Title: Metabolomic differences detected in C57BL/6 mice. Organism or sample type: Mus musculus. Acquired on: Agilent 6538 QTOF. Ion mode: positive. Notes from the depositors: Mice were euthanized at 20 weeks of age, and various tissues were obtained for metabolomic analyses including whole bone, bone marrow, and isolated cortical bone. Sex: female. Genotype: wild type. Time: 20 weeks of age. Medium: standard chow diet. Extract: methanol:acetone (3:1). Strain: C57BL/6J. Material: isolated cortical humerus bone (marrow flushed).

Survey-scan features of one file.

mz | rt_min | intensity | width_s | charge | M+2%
532.379 | 1.00 | 3.9e5 | 7 | - | -
556.437 | 1.00 | 3.3e5 | 5 | 1 | 7
512.412 | 1.00 | 2.9e5 | 5 | 1 | 6
449.279 | 1.00 | 2.7e5 | 7 | 1 | 5
119.082 | 1.00 | 2.3e5 | 5 | 1 | -
533.374 | 1.00 | 2.3e5 | 5 | - | -
468.386 | 1.00 | 2.2e5 | 5 | 1 | 6
473.359 | 1.00 | 1.8e5 | 5 | 1 | -
103.952 | 1.00 | 1.2e5 | 5 | - | -
424.357 | 1.00 | 1.2e5 | 5 | - | -
445.307 | 1.00 | 9.8e4 | 5 | 1 | -
230.245 | 1.00 | 9.6e4 | 5 | 1 | -
597.336 | 1.00 | 9.5e4 | 7 | 1 | 14
130.155 | 1.00 | 9.2e4 | 7 | 1 | -
405.255 | 1.00 | 8.5e4 | 7 | 1 | -
528.406 | 1.00 | 7.8e4 | 5 | 1 | -
401.281 | 1.00 | 6.3e4 | 7 | 1 | -
135.077 | 1.00 | 6.1e4 | 5 | - | -
105.951 | 1.00 | 5.7e4 | 5 | - | -
662.473 | 1.00 | 5.7e4 | 5 | - | -
281.133 | 1.00 | 5.6e4 | 5 | 1 | -
380.334 | 1.00 | 5.5e4 | 5 | - | -
531.264 | 1.00 | 5.1e4 | 4 | - | -
559.378 | 1.00 | 4.7e4 | 4 | - | -
639.395 | 1.00 | 4.7e4 | 5 | - | -
484.379 | 1.00 | 4.4e4 | 5 | 1 | -
553.308 | 1.00 | 4.4e4 | 16 | 1 | -
400.334 | 1.00 | 4.3e4 | 5 | - | -
258.275 | 1.00 | 4.3e4 | 5 | - | -
429.336 | 1.00 | 4.2e4 | 5 | - | -
515.353 | 1.00 | 4.0e4 | 5 | - | -
444.324 | 1.00 | 4.0e4 | 5 | - | -
268.205 | 1.00 | 3.9e4 | 5 | 1 | -
490.337 | 1.00 | 3.8e4 | 4 | 1 | -
399.242 | 1.00 | 3.1e4 | 7 | - | -
471.326 | 1.00 | 3.0e4 | 4 | - | -
584.469 | 1.00 | 3.0e4 | 4 | 1 | -
554.454 | 1.00 | 2.9e4 | 5 | - | -
619.450 | 1.00 | 2.7e4 | 5 | - | -
551.346 | 1.00 | 2.6e4 | 4 | - | -
357.255 | 1.00 | 2.3e4 | 7 | - | -
432.231 | 1.00 | 2.0e4 | 7 | 1 | -
590.420 | 1.00 | 2.0e4 | 5 | - | -
372.238 | 1.00 | 2.0e4 | 7 | 1 | -
642.503 | 1.00 | 2.0e4 | 4 | - | -
440.352 | 1.00 | 2.0e4 | 5 | - | -
531.376 | 1.00 | 1.8e4 | 5 | - | -
427.299 | 1.00 | 1.6e4 | 5 | - | -
274.271 | 1.00 | 1.6e4 | 5 | - | -
452.387 | 1.00 | 1.6e4 | 5 | - | -
214.248 | 1.00 | 1.5e4 | 7 | - | -
538.511 | 1.00 | 1.5e4 | 4 | - | -
612.493 | 1.00 | 1.5e4 | 5 | - | -
596.376 | 1.00 | 1.4e4 | 4 | - | -
338.337 | 1.00 | 1.4e4 | 5 | - | -
282.277 | 1.00 | 1.3e4 | 7 | - | -
507.324 | 1.00 | 1.3e4 | 5 | - | -
526.426 | 1.00 | 1.3e4 | 4 | - | -
791.427 | 1.00 | 1.3e4 | 5 | - | -
546.392 | 1.00 | 1.2e4 | 4 | - | -
656.525 | 1.00 | 1.2e4 | 5 | - | -
509.284 | 1.00 | 1.2e4 | 14 | - | -
852.548 | 1.00 | 1.2e4 | 5 | - | -
443.327 | 1.00 | 1.0e4 | 5 | - | -
295.111 | 1.00 | 1.0e4 | 8 | - | -
397.195 | 1.00 | 9.5e3 | 7 | - | -
358.222 | 1.00 | 9.3e3 | 5 | - | -
132.075 | 1.00 | 9.2e3 | 7 | - | -
549.331 | 1.00 | 9.1e3 | 8 | - | -
625.385 | 1.03 | 2.4e6 | 5 | 1 | 7
620.428 | 1.03 | 1.2e6 | 5 | - | -
437.190 | 1.03 | 1.1e6 | 10 | 1 | 5
692.488 | 1.03 | 1.1e6 | 8 | 1 | 10
124.086 | 1.03 | 4.9e5 | 7 | 1 | -
245.133 | 1.03 | 4.6e5 | 8 | 1 | 2
472.353 | 1.03 | 2.5e5 | 10 | - | -
600.460 | 1.03 | 2.1e5 | 5 | 1 | 7
641.358 | 1.03 | 1.4e5 | 7 | 1 | 15
622.431 | 1.03 | 1.1e5 | 10 | 1 | -
572.433 | 1.03 | 1.0e5 | 7 | 1 | -
676.493 | 1.03 | 8.6e4 | 7 | 1 | -
150.123 | 1.03 | 6.2e4 | 5 | - | -
100.109 | 1.03 | 5.5e4 | 10 | - | -
632.467 | 1.03 | 5.1e4 | 16 | 1 | -
588.436 | 1.03 | 3.5e4 | 14 | - | -
603.404 | 1.03 | 3.3e4 | 5 | - | -
628.493 | 1.03 | 2.6e4 | 7 | 1 | -
544.411 | 1.03 | 2.5e4 | 12 | 1 | -
634.445 | 1.03 | 2.4e4 | 5 | - | -
771.439 | 1.03 | 2.4e4 | 5 | 1 | -
162.123 | 1.03 | 2.3e4 | 7 | - | -
500.391 | 1.03 | 1.8e4 | 11 | - | -
647.432 | 1.03 | 1.8e4 | 5 | - | -
107.081 | 1.03 | 1.2e4 | 10 | - | -
593.356 | 1.03 | 1.2e4 | 7 | 1 | -
456.361 | 1.03 | 1.1e4 | 8 | - | -
807.416 | 1.03 | 1.1e4 | 5 | - | -
614.474 | 1.03 | 9.9e3 | 5 | - | -
421.225 | 1.03 | 9.2e3 | 7 | - | -
669.410 | 1.05 | 1.9e6 | 8 | 1 | 9
664.453 | 1.05 | 1.1e6 | 7 | 1 | 9
289.155 | 1.05 | 3.4e5 | 10 | 1 | 2
136.110 | 1.05 | 1.3e5 | 7 | - | -
312.230 | 1.05 | 1.2e5 | 12 | 1 | 3
678.475 | 1.05 | 2.8e4 | 7 | 1 | -
148.110 | 1.05 | 2.4e4 | 5 | - | -
500.384 | 1.05 | 2.0e4 | 11 | 1 | -
184.094 | 1.05 | 1.0e4 | 8 | - | -
122.095 | 1.07 | 3.9e5 | 12 | - | -
685.386 | 1.07 | 1.8e5 | 8 | 1 | 15
488.298 | 1.07 | 1.5e5 | 11 | - | -
720.515 | 1.07 | 1.1e5 | 7 | 1 | -
616.459 | 1.07 | 8.6e4 | 8 | 1 | -
267.175 | 1.07 | 1.9e4 | 12 | - | -
284.203 | 1.07 | 1.7e4 | 10 | - | -
137.110 | 1.07 | 1.7e4 | 11 | - | -
505.172 | 1.07 | 1.6e4 | 10 | 1 | -
333.150 | 1.07 | 1.6e4 | 8 | - | -
393.219 | 1.07 | 1.5e4 | 10 | - | -
495.146 | 1.07 | 1.3e4 | 10 | - | -
549.201 | 1.07 | 1.3e4 | 8 | 1 | -
815.470 | 1.07 | 1.1e4 | 10 | 1 | -
371.159 | 1.07 | 1.1e4 | 10 | - | -
134.093 | 1.07 | 1.1e4 | 11 | - | -
121.086 | 1.07 | 1.0e4 | 10 | - | -
453.164 | 1.10 | 5.5e4 | 16 | 1 | 14
637.383 | 1.10 | 1.7e4 | 8 | - | -
273.126 | 1.10 | 1.6e4 | 8 | - | -
102.127 | 1.12 | 3.2e5 | 23 | 1 | -
722.495 | 1.12 | 1.9e4 | 12 | 1 | -
135.001 | 1.12 | 1.1e4 | 5 | - | -
588.208 | 1.12 | 9.3e3 | 12 | 1 | -
713.437 | 1.14 | 9.4e5 | 12 | 1 | 9
708.485 | 1.14 | 6.1e5 | 12 | 1 | 11
737.510 | 1.14 | 3.2e5 | 15 | - | -
729.410 | 1.14 | 1.6e5 | 8 | 1 | 17
764.539 | 1.14 | 4.5e4 | 11 | 1 | -
773.440 | 1.14 | 3.4e4 | 8 | - | -
231.117 | 1.14 | 2.5e4 | 12 | - | -
751.526 | 1.14 | 1.1e4 | 11 | - | -
533.383 | 1.16 | 5.2e4 | 11 | - | -
736.623 | 1.16 | 4.5e4 | 8 | - | -
660.478 | 1.19 | 6.1e4 | 15 | 1 | -
681.413 | 1.19 | 1.4e4 | 12 | 1 | -
377.173 | 1.19 | 1.1e4 | 22 | - | -
690.522 | 1.19 | 9.4e3 | 11 | - | -
688.513 | 1.21 | 9.6e4 | 33 | - | -
461.263 | 1.21 | 4.8e4 | 5 | - | -
176.025 | 1.21 | 1.2e4 | 18 | - | -
771.478 | 1.23 | 1.4e4 | 12 | - | -
766.521 | 1.23 | 1.1e4 | 8 | 1 | -
243.117 | 1.25 | 3.3e4 | 14 | 1 | -
757.573 | 1.25 | 1.2e4 | 10 | - | -
775.444 | 1.25 | 1.2e4 | 20 | - | -
604.438 | 1.28 | 1.3e6 | 12 | 1 | 8
752.509 | 1.28 | 3.5e5 | 10 | - | -
794.551 | 1.28 | 2.2e4 | 8 | 1 | -
605.575 | 1.28 | 1.3e4 | 8 | - | -
780.536 | 1.30 | 7.1e5 | 14 | 1 | 12
556.437 | 1.30 | 9.6e4 | 11 | 1 | -
520.498 | 1.30 | 1.5e4 | 14 | 1 | -
670.599 | 1.30 | 1.3e4 | 19 | 1 | -
538.511 | 1.30 | 1.2e4 | 8 | - | -
630.614 | 1.30 | 9.2e3 | 11 | 1 | -
668.583 | 1.30 | 9.1e3 | 11 | 1 | -
461.270 | 1.32 | 5.1e4 | 11 | - | -
520.506 | 1.32 | 1.2e4 | 14 | - | -
634.445 | 1.32 | 1.1e4 | 12 | - | -
648.459 | 1.35 | 2.6e6 | 8 | 1 | 8
621.434 | 1.35 | 1.5e5 | 15 | - | -
732.542 | 1.35 | 1.1e5 | 11 | 1 | 10
662.473 | 1.35 | 4.1e4 | 12 | 1 | -
174.143 | 1.35 | 2.1e4 | 22 | - | -
298.220 | 1.35 | 1.5e4 | 16 | - | -
643.359 | 1.35 | 9.4e3 | 15 | - | -
603.404 | 1.35 | 9.2e3 | 10 | - | -
600.460 | 1.37 | 1.6e5 | 10 | 1 | 7
356.256 | 1.37 | 9.2e4 | 16 | 1 | 4
192.155 | 1.37 | 3.9e4 | 20 | 1 | -
121.037 | 1.37 | 1.1e4 | 14 | - | -
474.252 | 1.39 | 7.7e4 | 12 | 1 | 5
444.272 | 1.39 | 2.9e4 | 18 | - | -
275.107 | 1.39 | 2.8e4 | 18 | 1 | -
838.573 | 1.39 | 2.6e4 | 12 | 1 | -
400.250 | 1.39 | 2.5e4 | 16 | 1 | -
267.056 | 1.39 | 1.9e4 | 19 | 1 | -
326.210 | 1.39 | 1.5e4 | 14 | 1 | -
134.113 | 1.39 | 1.1e4 | 22 | - | -
692.488 | 1.41 | 2.0e6 | 11 | 1 | 10
824.562 | 1.41 | 4.4e5 | 12 | 1 | 13
706.497 | 1.41 | 4.9e4 | 11 | 1 | -
319.132 | 1.41 | 3.3e4 | 22 | 1 | 20
475.253 | 1.41 | 2.2e4 | 15 | 1 | -
265.076 | 1.41 | 9.9e3 | 16 | - | -
303.135 | 1.41 | 8.9e3 | 19 | - | -
669.410 | 1.44 | 5.5e5 | 10 | 1 | 9
664.453 | 1.44 | 5.2e5 | 10 | - | -
644.488 | 1.44 | 1.3e5 | 14 | 1 | 9
685.386 | 1.44 | 1.2e5 | 8 | 1 | -
666.462 | 1.44 | 5.0e4 | 10 | 1 | -
342.244 | 1.44 | 2.0e4 | 14 | 1 | -
370.235 | 1.44 | 1.5e4 | 15 | - | -
678.475 | 1.44 | 1.2e4 | 15 | - | -
192.020 | 1.44 | 9.5e3 | 20 | - | -
333.182 | 1.46 | 3.1e4 | 20 | 1 | -
370.241 | 1.46 | 1.4e4 | 12 | - | -
311.198 | 1.46 | 1.1e4 | 18 | - | -
214.136 | 1.48 | 2.5e4 | 31 | 1 | -
287.059 | 1.48 | 1.4e4 | 16 | - | -
289.036 | 1.50 | 5.0e4 | 29 | 1 | -
750.525 | 1.50 | 3.6e4 | 18 | 1 | -
440.060 | 1.50 | 1.0e4 | 18 | - | -
736.510 | 1.53 | 1.1e6 | 16 | 1 | 10
713.437 | 1.55 | 6.9e5 | 11 | 1 | 10
708.485 | 1.55 | 5.1e5 | 11 | 1 | 12
729.410 | 1.55 | 1.4e5 | 12 | 1 | 17
174.010 | 1.55 | 3.5e4 | 29 | 1 | -
727.449 | 1.55 | 1.5e4 | 15 | 1 | -
689.517 | 1.57 | 3.7e4 | 33 | 1 | -
414.266 | 1.57 | 1.1e4 | 15 | - | -
716.441 | 1.57 | 1.1e4 | 12 | - | -
660.478 | 1.59 | 5.7e4 | 12 | 1 | -
666.444 | 1.59 | 2.1e4 | 7 | 1 | -
386.230 | 1.59 | 1.3e4 | 33 | 1 | -
681.413 | 1.59 | 1.3e4 | 14 | 1 | -
861.487 | 1.62 | 2.6e4 | 38 | 1 | 21
195.117 | 1.62 | 1.9e4 | 30 | - | -
217.103 | 1.64 | 5.8e5 | 26 | 1 | 2
841.566 | 1.64 | 2.9e4 | 10 | - | -
363.155 | 1.64 | 1.9e4 | 37 | - | -
532.323 | 1.64 | 1.2e4 | 22 | 1 | -
465.222 | 1.64 | 1.0e4 | 18 | 1 | -
173.076 | 1.66 | 3.2e4 | 26 | - | -
794.551 | 1.66 | 2.2e4 | 18 | 1 | -
771.478 | 1.69 | 1.9e4 | 15 | 1 | -
783.551 | 1.69 | 1.3e4 | 12 | - | -
757.458 | 1.71 | 6.4e5 | 12 | 1 | 11
752.509 | 1.71 | 3.4e5 | 14 | 1 | 12
773.440 | 1.71 | 9.8e4 | 16 | 1 | 18
783.542 | 1.71 | 1.4e4 | 23 | - | -
755.507 | 1.71 | 9.8e3 | 22 | - | -
792.562 | 1.73 | 2.0e4 | 35 | 1 | -
725.433 | 1.73 | 1.2e4 | 23 | 1 | 22
709.467 | 1.75 | 7.2e4 | 8 | 1 | 9
704.511 | 1.75 | 4.8e4 | 18 | 1 | 11
435.215 | 1.78 | 9.4e3 | 14 | 1 | -
509.252 | 1.84 | 9.9e3 | 22 | - | -
817.457 | 1.87 | 4.6e4 | 37 | 1 | 19
815.500 | 1.87 | 1.6e4 | 16 | - | -
838.583 | 1.87 | 1.2e4 | 15 | - | -
204.118 | 1.87 | 8.8e3 | 38 | - | -
801.487 | 1.89 | 4.6e5 | 14 | 1 | 11
796.533 | 1.89 | 2.0e5 | 15 | 1 | 17
884.587 | 1.89 | 2.4e4 | 33 | - | -
160.132 | 1.89 | 1.4e4 | 15 | - | -
748.536 | 1.91 | 3.3e4 | 35 | 1 | -
824.682 | 1.91 | 1.1e4 | 11 | - | -
753.492 | 1.94 | 7.4e4 | 10 | 1 | 12
776.568 | 1.94 | 6.6e4 | 12 | 1 | 9
203.011 | 1.96 | 2.9e4 | 30 | - | -
133.084 | 1.96 | 1.4e4 | 15 | - | -
284.203 | 1.98 | 1.2e5 | 14 | 1 | -
239.142 | 1.98 | 1.1e5 | 14 | - | -
197.001 | 1.98 | 9.6e4 | 19 | 1 | -
478.313 | 1.98 | 5.7e4 | 26 | 1 | 7
912.617 | 1.98 | 5.1e4 | 27 | 1 | 19
240.149 | 1.98 | 1.4e4 | 12 | - | -
430.259 | 1.98 | 1.2e4 | 22 | 1 | -
864.614 | 2.00 | 3.0e4 | 12 | 1 | 16
836.583 | 2.00 | 1.3e4 | 20 | 1 | -
332.325 | 2.00 | 1.1e4 | 31 | 1 | -
820.592 | 2.03 | 3.7e4 | 33 | 1 | 15
407.182 | 2.03 | 2.5e4 | 22 | 1 | 6
882.602 | 2.03 | 1.2e4 | 12 | 1 | -
304.292 | 2.03 | 9.7e3 | 20 | - | -
868.586 | 2.05 | 1.8e5 | 12 | 1 | 15
840.558 | 2.05 | 6.9e4 | 38 | 1 | -
859.529 | 2.05 | 1.7e4 | 12 | 1 | -
368.417 | 2.05 | 1.4e4 | 25 | - | -
845.516 | 2.07 | 3.4e5 | 11 | 1 | 13
135.001 | 2.07 | 2.1e4 | 54 | - | -
434.250 | 2.09 | 3.7e4 | 8 | 2 | -
153.039 | 2.09 | 2.3e4 | 27 | - | -
286.971 | 2.09 | 1.3e4 | 18 | - | -
261.128 | 2.12 | 1.8e6 | 16 | 1 | 2
797.515 | 2.12 | 8.8e4 | 11 | 1 | 12
218.982 | 2.12 | 4.7e4 | 19 | - | -
956.644 | 2.12 | 1.5e4 | 16 | 1 | 23
354.958 | 2.12 | 1.4e4 | 15 | 1 | -
270.975 | 2.12 | 1.1e4 | 20 | - | -
258.275 | 2.14 | 2.3e4 | 34 | 1 | -
372.238 | 2.14 | 1.3e4 | 29 | 1 | -
410.255 | 2.14 | 1.1e4 | 7 | 2 | -
242.277 | 2.14 | 9.1e3 | 20 | 1 | -
110.031 | 2.16 | 1.0e4 | 25 | - | -
328.230 | 2.19 | 6.9e4 | 15 | 1 | 4
283.172 | 2.19 | 2.3e4 | 16 | - | -
214.248 | 2.19 | 1.4e4 | 25 | 1 | -
230.245 | 2.21 | 4.7e4 | 25 | 1 | -
130.155 | 2.21 | 3.3e4 | 33 | 1 | -
451.212 | 2.21 | 1.8e4 | 22 | - | -
903.555 | 2.21 | 1.6e4 | 14 | 1 | -
463.274 | 2.21 | 9.1e3 | 11 | 2 | -
885.570 | 2.23 | 4.4e4 | 25 | - | -
889.538 | 2.25 | 2.1e5 | 12 | 1 | 14
456.264 | 2.25 | 1.2e5 | 11 | 2 | -
104.990 | 2.28 | 2.0e4 | 8 | - | -
315.156 | 2.28 | 1.4e4 | 34 | 1 | -
305.154 | 2.30 | 1.3e6 | 15 | 1 | 2
841.536 | 2.30 | 7.4e4 | 10 | 1 | 14
432.267 | 2.30 | 4.9e4 | 12 | 2 | -
137.106 | 2.34 | 2.6e4 | 34 | - | -
162.109 | 2.34 | 1.3e4 | 16 | - | -
977.594 | 2.39 | 2.3e4 | 25 | 1 | -
447.894 | 2.39 | 9.2e3 | 25 | - | -
372.252 | 2.41 | 6.7e4 | 14 | 1 | 4
485.282 | 2.41 | 1.9e4 | 12 | 2 | -
495.231 | 2.41 | 1.2e4 | 20 | 1 | -
947.577 | 2.41 | 1.0e4 | 26 | 1 | -
349.176 | 2.44 | 1.0e6 | 15 | - | -
478.275 | 2.44 | 1.6e5 | 11 | 2 | -
350.184 | 2.44 | 1.5e5 | 15 | - | -
933.562 | 2.44 | 8.3e4 | 25 | 1 | 17
226.152 | 2.44 | 9.4e3 | 97 | 1 | -
351.180 | 2.46 | 2.6e4 | 14 | 1 | -
475.799 | 2.46 | 1.7e4 | 16 | - | -
212.140 | 2.46 | 1.3e4 | 101 | - | -
371.159 | 2.46 | 1.2e4 | 38 | - | -
929.592 | 2.48 | 2.6e4 | 22 | 1 | 15
327.197 | 2.48 | 2.3e4 | 15 | - | -
886.570 | 2.48 | 2.1e4 | 25 | 1 | -
464.885 | 2.48 | 1.1e4 | 30 | - | -
454.276 | 2.50 | 9.3e4 | 23 | 2 | -
107.965 | 2.50 | 8.8e4 | 26 | - | -
243.936 | 2.50 | 5.4e4 | 27 | 1 | -
260.925 | 2.50 | 1.2e4 | 20 | - | -
175.952 | 2.50 | 1.1e4 | 27 | - | -
451.796 | 2.50 | 9.3e3 | 25 | 2 | -
413.891 | 2.50 | 9.0e3 | 20 | - | -
123.088 | 2.53 | 5.5e5 | 64 | - | -
481.879 | 2.53 | 1.1e4 | 14 | - | -
344.222 | 2.53 | 1.1e4 | 16 | - | -
549.861 | 2.53 | 1.1e4 | 20 | - | -
365.153 | 2.55 | 2.4e4 | 14 | 1 | 11
507.300 | 2.62 | 2.4e4 | 12 | 2 | -
160.132 | 2.62 | 1.2e4 | 68 | 1 | -
447.901 | 2.62 | 1.1e4 | 38 | - | -
500.290 | 2.64 | 1.2e5 | 11 | 2 | -
522.300 | 2.64 | 4.9e4 | 23 | 2 | -
416.278 | 2.64 | 3.4e4 | 12 | 1 | -
118.120 | 2.64 | 2.1e4 | 101 | - | -
226.948 | 2.66 | 6.2e4 | 44 | 1 | -
508.280 | 2.66 | 2.2e4 | 10 | 2 | -
497.812 | 2.66 | 2.1e4 | 12 | - | -
158.959 | 2.66 | 1.9e4 | 44 | - | -
234.976 | 2.66 | 1.1e4 | 14 | - | -
993.567 | 2.66 | 1.0e4 | 8 | 1 | 25
476.292 | 2.68 | 1.0e5 | 22 | 2 | -
120.101 | 2.68 | 3.2e4 | 90 | - | -
104.104 | 2.71 | 5.2e6 | 82 | 1 | -
393.206 | 2.71 | 7.6e5 | 14 | 1 | 3
388.249 | 2.71 | 3.3e4 | 14 | 1 | 5
484.279 | 2.71 | 2.7e4 | 10 | 2 | -
473.813 | 2.71 | 2.2e4 | 12 | 2 | -
945.565 | 2.71 | 1.3e4 | 8 | 1 | -
184.089 | 2.71 | 1.1e4 | 35 | - | -
973.618 | 2.71 | 1.1e4 | 19 | - | -
409.178 | 2.73 | 1.9e5 | 12 | 1 | 10
498.806 | 2.73 | 4.1e4 | 22 | 1 | -
202.987 | 2.73 | 4.1e4 | 11 | 1 | -
162.109 | 2.73 | 2.1e4 | 11 | - | -
316.980 | 2.73 | 1.7e4 | 11 | - | -
181.007 | 2.75 | 9.9e4 | 16 | 1 | -
449.021 | 2.75 | 1.3e4 | 10 | 1 | -
313.048 | 2.78 | 4.8e4 | 18 | 1 | -
529.310 | 2.80 | 1.9e4 | 23 | 2 | -
218.962 | 2.84 | 1.3e4 | 18 | - | -
523.302 | 2.84 | 9.7e3 | 23 | - | -
137.041 | 2.87 | 2.5e5 | 19 | - | -
291.062 | 2.87 | 6.5e4 | 20 | 1 | -
159.025 | 2.87 | 4.9e4 | 20 | - | -
530.287 | 2.87 | 3.8e4 | 10 | 2 | -
196.982 | 2.87 | 2.5e4 | 19 | 1 | 13
519.823 | 2.87 | 1.8e4 | 19 | - | -
110.031 | 2.87 | 1.5e4 | 22 | - | -
140.103 | 2.87 | 1.3e4 | 15 | - | -
307.041 | 2.89 | 1.7e4 | 12 | 1 | 9
119.032 | 2.89 | 1.4e4 | 22 | - | -
503.813 | 2.89 | 1.2e4 | 10 | 2 | -
498.301 | 2.91 | 8.3e4 | 18 | 1 | -
432.274 | 2.91 | 6.9e4 | 12 | 1 | 5
506.290 | 2.91 | 6.2e4 | 11 | 2 | -
495.827 | 2.91 | 2.9e4 | 19 | 2 | -
329.024 | 2.91 | 1.4e4 | 18 | - | -
123.939 | 2.91 | 1.2e4 | 25 | - | -
514.280 | 2.91 | 1.1e4 | 11 | 2 | -
989.591 | 2.91 | 9.5e3 | 11 | 1 | -
437.227 | 2.93 | 6.0e5 | 12 | 1 | 4
460.307 | 2.93 | 2.5e4 | 12 | 1 | -
415.250 | 2.93 | 1.7e4 | 12 | 1 | -
